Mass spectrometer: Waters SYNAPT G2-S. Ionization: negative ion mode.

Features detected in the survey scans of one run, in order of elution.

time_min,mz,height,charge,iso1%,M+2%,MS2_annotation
2.94,273.005,3.4e4,-,-,-,
2.94,363.070,1.6e4,-,-,-,
2.94,193.050,9.8e3,-,-,-,
2.94,225.074,2.3e3,-,-,-,
3.00,203.001,1.1e5,-,-,-,C7H7O5S-
3.00,123.045,1.3e4,-,-,-,
3.00,373.108,8.2e3,-,-,-,
3.00,195.065,7.8e3,-,-,-,
3.00,359.130,7.7e3,1,21,-,
3.00,218.995,6.7e3,-,-,-,
3.00,343.135,5.4e3,-,-,-,
3.00,395.091,5.0e3,-,-,-,
3.00,159.102,2.2e3,-,-,-,
3.00,465.130,1.8e3,-,-,-,
3.00,489.133,1.5e3,-,-,-,
3.08,255.133,2.6e5,-,-,-,
3.08,145.062,5.9e4,-,-,-,
3.08,375.125,2.7e4,-,-,-,
3.08,401.137,1.4e4,-,-,-,
3.08,165.055,1.0e4,-,-,-,
3.08,383.093,1.0e4,-,-,-,
3.08,397.106,7.9e3,-,-,-,
3.08,281.111,5.1e3,-,-,-,
3.08,231.122,3.0e3,-,-,-,
3.08,391.101,2.8e3,-,-,-,
3.08,403.192,2.6e3,-,-,-,
3.08,313.035,2.3e3,-,-,-,
3.08,427.154,2.0e3,-,-,-,
3.08,221.079,1.6e3,-,-,-,
3.14,283.025,3.8e4,-,-,-,
3.14,207.063,3.4e4,-,-,-,
3.14,203.070,7.3e3,-,-,-,
3.14,439.117,3.3e3,-,-,-,
3.14,319.136,3.3e3,-,-,-,
3.14,205.049,2.7e3,-,-,-,
3.14,147.045,2.3e3,-,-,-,
3.22,497.230,9.9e3,-,-,-,
3.22,212.001,7.7e3,-,-,-,
3.22,239.089,5.8e3,-,-,-,
3.22,435.086,3.2e3,-,-,-,
3.22,299.020,2.9e3,-,-,-,
3.22,478.164,2.8e3,-,-,-,
3.22,349.145,2.8e3,-,-,-,
3.22,285.005,2.6e3,-,-,-,
3.22,437.102,2.4e3,-,-,-,
3.22,445.165,1.8e3,-,-,-,
3.22,206.081,1.6e3,-,-,-,
3.28,321.152,1.9e5,-,-,-,
3.28,389.137,1.7e4,-,-,-,
3.28,267.132,6.0e3,1,15,-,
3.28,393.113,4.1e3,-,-,-,
3.28,439.154,3.9e3,-,-,-,
3.28,297.040,3.6e3,-,-,-,
3.28,381.110,1.9e3,-,-,-,
3.28,271.026,1.6e3,-,-,-,
3.36,525.224,2.3e4,-,-,-,
3.36,363.161,1.6e4,-,-,-,
3.36,403.154,9.3e3,1,22,-,
3.36,343.135,8.7e3,-,-,-,
3.36,495.214,7.0e3,-,-,-,
3.36,369.113,5.9e3,-,-,-,
3.36,259.026,3.4e3,-,-,-,
3.36,276.088,3.3e3,-,-,-,
3.36,275.020,3.2e3,-,-,-,
3.36,349.197,3.1e3,-,-,-,
3.36,425.136,2.7e3,-,-,-,
3.36,431.146,2.5e3,-,-,-,
3.36,285.131,2.1e3,-,-,-,
3.36,285.040,1.9e3,-,-,-,
3.41,383.165,7.5e3,-,-,-,
3.41,195.065,3.9e3,-,-,-,
3.47,453.168,1.7e4,-,-,-,
3.47,449.195,1.0e4,-,-,-,
3.47,361.145,7.6e3,1,20,-,
3.47,255.132,6.5e3,-,-,-,
3.47,303.105,3.2e3,-,-,-,
3.47,521.153,2.9e3,-,-,-,
3.47,471.177,2.8e3,-,-,-,
3.47,371.091,2.6e3,-,-,-,
3.47,253.104,2.4e3,-,-,-,
3.47,447.179,2.1e3,-,-,-,
3.55,135.045,2.5e4,-,-,-,
3.55,197.081,8.8e3,-,-,-,
3.55,219.062,7.3e3,-,-,-,
3.55,208.060,5.7e3,-,-,-,
3.55,527.240,4.1e3,-,-,-,
3.55,385.145,3.1e3,-,-,-,
3.55,383.128,3.1e3,-,-,-,
3.55,191.070,2.9e3,-,-,-,
3.55,164.071,1.7e3,-,-,-,
3.55,269.137,1.6e3,-,-,-,
3.61,269.148,1.4e4,-,-,-,
3.61,391.097,1.3e4,1,18,-,
3.61,387.196,6.7e3,-,-,-,
3.61,153.091,2.2e3,-,-,-,
3.61,459.082,2.1e3,-,-,-,
3.61,447.215,1.8e3,-,-,-,
3.69,257.148,5.3e4,-,-,-,
3.69,273.004,9.3e3,-,-,-,
3.69,207.062,6.2e3,-,-,-,
3.69,383.092,5.4e3,-,-,-,
3.69,243.121,5.3e3,-,-,-,
3.69,405.073,1.6e3,-,-,-,
3.69,275.048,1.6e3,-,-,-,
3.69,265.103,1.5e3,-,-,-,
3.75,313.088,2.2e4,1,15,-,
3.75,367.097,1.5e4,-,-,-,
3.75,193.049,1.0e4,-,-,-,
3.75,335.070,9.9e3,-,-,-,
3.75,381.112,2.4e3,-,-,-,
3.83,325.088,5.0e4,-,-,-,
3.83,459.142,2.6e4,-,-,-,
3.83,481.123,9.9e3,-,-,-,
3.83,385.162,8.4e3,1,19,-,
3.83,283.114,3.0e3,-,-,-,
3.83,383.165,2.2e3,-,-,-,
3.83,222.972,2.1e3,-,-,-,
3.89,295.024,1.1e5,-,-,-,
3.89,199.005,2.3e4,-,-,-,
3.89,169.065,5.7e3,-,-,-,
3.89,215.069,5.6e3,-,-,-,
3.89,119.050,4.4e3,-,-,-,
3.89,453.132,3.4e3,1,24,-,
3.89,149.060,2.3e3,-,-,-,
3.94,229.015,1.7e4,-,-,-,
3.94,457.127,7.1e3,1,24,-,
3.94,479.107,4.0e3,1,15,-,
3.94,245.137,2.8e3,-,-,-,
3.94,359.130,2.4e3,-,-,-,
3.94,171.080,2.1e3,-,-,-,
3.94,247.152,1.9e3,-,-,-,
3.94,201.021,1.7e3,-,-,-,
4.02,217.016,8.6e4,-,-,-,
4.02,425.138,2.6e4,-,-,-,
4.02,391.097,2.1e4,-,-,-,
4.02,273.041,2.0e4,-,-,-,
4.02,193.034,1.3e4,-,-,-,
4.02,447.119,7.3e3,-,-,-,
4.02,459.084,6.5e3,-,-,-,
4.02,397.107,1.9e3,-,-,-,
4.16,241.106,4.2e3,-,-,-,
4.16,242.994,2.9e3,-,-,-,
4.16,263.088,2.6e3,-,-,-,
4.16,399.122,2.0e3,-,-,-,
4.22,245.010,2.3e4,-,-,-,
4.22,361.145,6.3e3,-,-,-,
4.22,355.044,4.7e3,-,-,-,
4.22,525.224,4.3e3,-,-,-,
4.22,447.180,3.6e3,-,-,-,
4.22,297.040,2.8e3,-,-,-,
4.22,481.235,2.3e3,-,-,-,
4.22,437.101,1.9e3,-,-,-,
4.22,451.116,1.8e3,-,-,-,
4.30,485.157,6.5e4,-,-,-,
4.30,187.096,3.7e4,-,-,-,
4.30,209.078,1.9e4,-,-,-,
4.30,345.150,1.1e4,1,19,-,
4.30,277.064,3.3e3,-,-,-,
4.35,527.239,3.1e4,-,-,-,
4.35,396.106,5.8e3,-,-,-,
4.35,259.025,3.9e3,-,-,-,
4.35,283.025,3.8e3,-,-,-,
4.35,449.195,2.6e3,1,24,-,
4.35,427.189,2.4e3,-,-,-,
4.35,433.200,1.8e3,-,-,-,
4.41,497.230,1.2e4,-,-,-,
4.41,373.144,5.3e3,-,-,-,
4.41,455.184,2.0e3,-,-,-,
4.41,219.062,1.9e3,-,-,-,
4.49,319.187,1.8e4,-,-,-,
4.49,525.225,4.8e3,-,-,-,
4.49,243.122,4.3e3,-,-,-,
4.49,389.139,2.6e3,-,-,-,
4.55,269.148,7.2e5,1,11,1,C13H21N2O4-
4.55,345.150,1.7e5,1,14,-,
4.55,337.133,3.3e4,-,-,-,
4.55,541.255,2.2e4,1,28,-,
4.55,361.145,1.5e4,-,-,-,
4.55,251.137,1.4e4,-,-,-,
4.55,145.061,1.3e4,-,-,-,
4.55,413.136,1.3e4,1,19,-,
4.55,127.051,5.6e3,-,-,-,
4.55,405.119,4.7e3,-,-,-,
4.55,333.202,4.4e3,1,20,-,
4.55,368.075,2.9e3,-,-,-,
4.55,375.160,2.7e3,1,14,-,
4.55,399.101,2.6e3,-,-,-,
4.55,473.104,2.1e3,-,-,-,
4.55,481.122,1.8e3,-,-,-,
4.63,405.170,5.9e4,1,19,4,
4.63,427.151,1.2e4,1,21,6,
4.63,485.157,8.9e3,-,-,-,
4.63,231.031,7.7e3,-,-,-,
4.63,267.119,4.3e3,-,-,-,
4.63,385.181,4.3e3,1,23,-,
4.63,445.201,4.2e3,-,-,-,
4.63,449.102,3.2e3,-,-,-,
4.63,495.137,2.2e3,-,-,-,
4.63,507.137,2.2e3,-,-,-,
4.63,227.127,2.1e3,-,-,-,
4.63,367.080,1.8e3,-,-,-,
4.63,361.181,1.7e3,-,-,-,
4.69,201.021,5.9e3,-,-,-,
4.69,327.105,5.4e3,-,-,-,
4.69,385.143,3.0e3,-,-,-,
4.69,285.167,1.6e3,-,-,-,
4.77,319.188,1.1e5,1,17,-,
4.77,217.016,8.1e3,-,-,-,
4.77,269.137,3.2e3,-,-,-,
4.77,363.161,2.0e3,-,-,-,
4.77,349.197,1.9e3,-,-,-,
4.77,449.142,1.9e3,-,-,-,
4.82,345.151,2.8e4,1,16,-,
4.82,509.230,2.0e4,1,26,-,
4.82,413.137,5.1e3,-,-,-,
4.82,399.179,3.8e3,-,-,-,
4.82,201.112,3.5e3,-,-,-,
4.88,389.086,2.6e4,-,-,-,
4.88,297.004,2.0e3,-,-,-,
4.96,543.271,7.0e3,-,-,-,
4.96,247.057,5.1e3,-,-,-,
4.96,174.955,4.7e3,-,-,-,
4.96,383.166,2.2e3,-,-,-,
5.02,398.121,9.2e3,1,23,-,
5.02,248.958,1.7e3,-,-,-,
5.10,425.175,1.9e4,-,-,-,
5.10,513.225,5.0e3,1,31,-,
5.10,433.201,4.2e3,1,22,-,
5.10,185.117,3.0e3,-,-,-,
5.10,389.139,2.0e3,-,-,-,
5.10,411.122,1.7e3,-,-,-,
5.16,243.121,1.6e4,-,-,-,
5.16,265.103,8.0e3,-,-,-,
5.16,199.133,6.1e3,-,-,-,
5.16,361.145,5.7e3,1,19,-,
5.16,345.150,4.8e3,-,-,-,
5.16,229.016,4.2e3,-,-,-,
5.16,145.930,2.6e3,-,-,-,
5.16,360.234,2.6e3,-,-,-,
5.23,273.168,2.1e3,-,-,-,
5.29,413.157,8.2e3,-,-,-,
5.29,239.901,2.2e3,-,-,-,
5.43,509.230,2.2e4,-,-,-,
5.43,405.170,4.4e3,-,-,-,
5.43,112.985,3.7e3,-,-,-,
5.49,199.097,7.4e3,1,10,-,
5.49,221.078,4.4e3,-,-,-,
5.56,473.137,1.6e4,-,-,-,
5.56,495.118,4.0e3,-,-,-,
5.56,445.183,3.3e3,-,-,-,
5.56,185.117,3.0e3,-,-,-,
5.56,451.117,2.2e3,-,-,-,
5.56,217.016,1.7e3,-,-,-,
5.62,439.154,3.1e5,1,19,-,
5.62,461.135,7.0e4,1,20,-,
5.62,421.106,1.9e3,-,-,-,
5.70,377.175,5.6e3,-,-,-,
5.70,400.137,4.4e3,-,-,-,
5.70,449.195,3.8e3,1,29,-,
5.70,401.139,2.9e3,-,-,-,
5.70,155.107,2.4e3,-,-,-,
5.76,413.157,1.2e4,-,-,-,
5.76,385.144,4.4e3,-,-,-,
5.76,353.082,2.8e3,-,-,-,
5.76,415.153,2.2e3,-,-,-,
5.82,347.166,1.5e4,-,-,-,
5.82,433.106,2.5e3,-,-,-,
5.82,207.064,1.9e3,-,-,-,
5.90,239.126,1.0e4,-,-,-,
5.90,383.165,3.2e3,-,-,-,
5.90,419.128,1.5e3,-,-,-,
5.96,199.096,2.7e4,-,-,-,
5.96,477.226,1.7e4,-,-,-,
5.96,443.166,9.9e3,-,-,-,
5.96,499.207,4.1e3,-,-,-,
5.96,363.160,3.6e3,-,-,-,
5.96,259.152,1.9e3,-,-,-,
5.96,243.121,1.8e3,-,-,-,
5.96,435.180,1.7e3,-,-,-,
6.04,541.255,6.0e5,1,25,-,
6.04,495.215,8.0e4,-,-,-,
6.04,609.241,4.9e4,1,27,-,
6.04,445.200,3.0e4,1,23,-,
6.04,427.154,1.8e4,-,-,-,
6.04,448.154,7.5e3,-,-,-,
6.04,281.100,7.3e3,-,-,-,
6.04,579.231,6.7e3,-,-,-,
6.04,449.138,3.2e3,1,32,-,
6.09,503.183,1.8e5,-,-,-,
6.09,453.168,1.3e5,1,22,-,
6.09,439.153,2.4e4,-,-,-,
6.09,407.186,1.2e4,1,16,7,
6.09,201.112,8.0e3,-,-,-,
6.09,429.188,7.7e3,-,-,-,
6.09,317.120,3.6e3,-,-,-,
6.09,443.185,3.5e3,1,25,-,
6.09,431.221,2.3e3,-,-,-,
6.09,385.106,2.2e3,-,-,-,
6.17,383.148,1.6e4,1,21,-,
6.17,537.224,1.2e4,-,-,-,
6.17,431.185,1.1e4,1,24,-,
6.17,377.177,7.7e3,-,-,-,
6.17,497.230,5.7e3,-,-,-,
6.17,387.197,3.6e3,-,-,-,
6.17,246.073,2.5e3,-,-,-,
6.17,403.154,2.4e3,-,-,-,
6.17,223.095,2.2e3,-,-,-,
6.17,505.199,2.2e3,-,-,-,
6.17,411.160,1.7e3,-,-,-,
6.17,381.132,1.7e3,-,-,-,
6.17,185.117,1.5e3,-,-,-,
6.23,539.240,3.9e5,1,24,-,
6.23,462.169,6.4e4,-,-,-,
6.23,319.188,9.4e3,-,-,-,
6.23,447.216,5.8e3,1,26,-,
6.23,577.217,5.2e3,-,-,-,
6.23,179.107,3.2e3,-,-,-,
6.23,361.145,2.5e3,-,-,-,
6.23,359.130,2.2e3,-,-,-,
6.23,253.143,1.9e3,-,-,-,
6.23,271.118,1.7e3,-,-,-,
6.29,213.112,5.3e4,-,-,-,
6.29,525.260,2.8e4,1,33,-,
6.29,385.163,2.5e4,1,22,-,
6.29,165.979,2.1e4,-,-,-,
6.29,509.230,1.8e4,1,27,-,
6.29,235.093,1.5e4,-,-,-,
6.29,455.182,1.2e4,1,28,-,
6.29,425.175,1.1e4,-,-,-,
6.29,451.117,5.1e3,-,-,-,
6.29,525.223,4.4e3,-,-,-,
6.29,503.241,3.7e3,-,-,-,
6.29,231.032,3.6e3,-,-,-,
6.29,267.121,3.3e3,-,-,-,
6.29,593.246,3.2e3,-,-,-,
6.37,433.201,7.3e4,1,19,-,
6.37,387.160,6.6e4,1,19,-,
6.37,455.146,5.6e3,-,-,-,
6.37,273.168,4.5e3,-,-,-,
6.37,483.251,4.4e3,-,-,-,
6.37,169.123,3.5e3,-,-,-,
6.37,327.141,2.6e3,-,-,-,
6.37,405.170,2.0e3,-,-,-,
6.43,352.081,2.4e5,1,14,-,
6.43,481.236,2.0e5,1,23,-,
6.43,453.168,9.3e4,1,21,-,
6.43,511.245,7.1e4,1,26,-,
6.43,272.126,5.3e4,-,-,-,
6.43,437.174,2.8e4,-,-,-,
6.43,549.220,1.3e4,1,29,-,
6.43,193.089,9.0e3,-,-,-,
6.43,165.091,8.8e3,-,-,-,
6.43,464.293,8.8e3,1,34,-,
6.43,583.301,8.6e3,-,-,-,
6.43,521.154,6.7e3,-,-,-,
6.43,257.137,6.2e3,-,-,-,
6.43,475.151,5.4e3,-,-,-,
6.43,469.162,5.0e3,-,-,-,
6.43,411.195,4.7e3,1,31,-,
6.43,233.078,2.7e3,-,-,-,
6.43,347.182,2.1e3,-,-,-,
6.43,523.208,2.0e3,-,-,-,
6.43,221.080,1.9e3,-,-,-,
6.51,373.145,2.8e4,-,-,-,
6.51,389.175,1.7e4,1,20,-,
6.51,497.230,7.9e3,-,-,-,
6.51,441.131,3.1e3,-,-,-,
6.51,411.157,2.9e3,-,-,-,
6.51,477.205,2.7e3,-,-,-,
6.51,162.022,2.6e3,-,-,-,
6.51,377.212,2.1e3,-,-,-,
6.51,403.191,1.8e3,-,-,-,
6.57,479.220,1.3e5,1,24,-,
6.57,405.113,6.9e4,-,-,-,
6.57,329.156,9.9e3,-,-,-,
6.57,547.205,9.8e3,-,-,-,
6.57,640.321,7.8e3,-,-,-,
6.57,523.245,6.0e3,-,-,-,
6.57,539.275,5.6e3,-,-,-,
6.57,457.201,4.9e3,1,24,-,
6.57,429.170,4.5e3,-,-,-,
6.57,225.111,3.8e3,-,-,-,
6.57,425.138,3.7e3,-,-,-,
6.57,527.273,3.3e3,-,-,-,
6.57,331.135,2.6e3,-,-,-,
6.57,467.219,2.5e3,-,-,-,
6.57,379.207,2.2e3,-,-,-,
6.57,541.088,2.0e3,-,-,-,
6.65,467.184,6.8e4,-,-,-,
6.65,193.034,2.1e4,-,-,-,
6.65,415.191,2.0e4,1,25,-,
6.65,175.024,2.0e4,1,7,-,
6.65,473.098,1.7e4,-,-,-,
6.65,505.256,1.5e4,1,31,-,
6.65,113.024,1.2e4,1,6,-,
6.65,507.215,1.0e4,-,-,-,
6.65,215.127,6.9e3,-,-,-,
6.65,341.120,5.0e3,1,20,-,
6.65,611.332,3.2e3,-,-,-,
6.65,401.175,2.3e3,-,-,-,
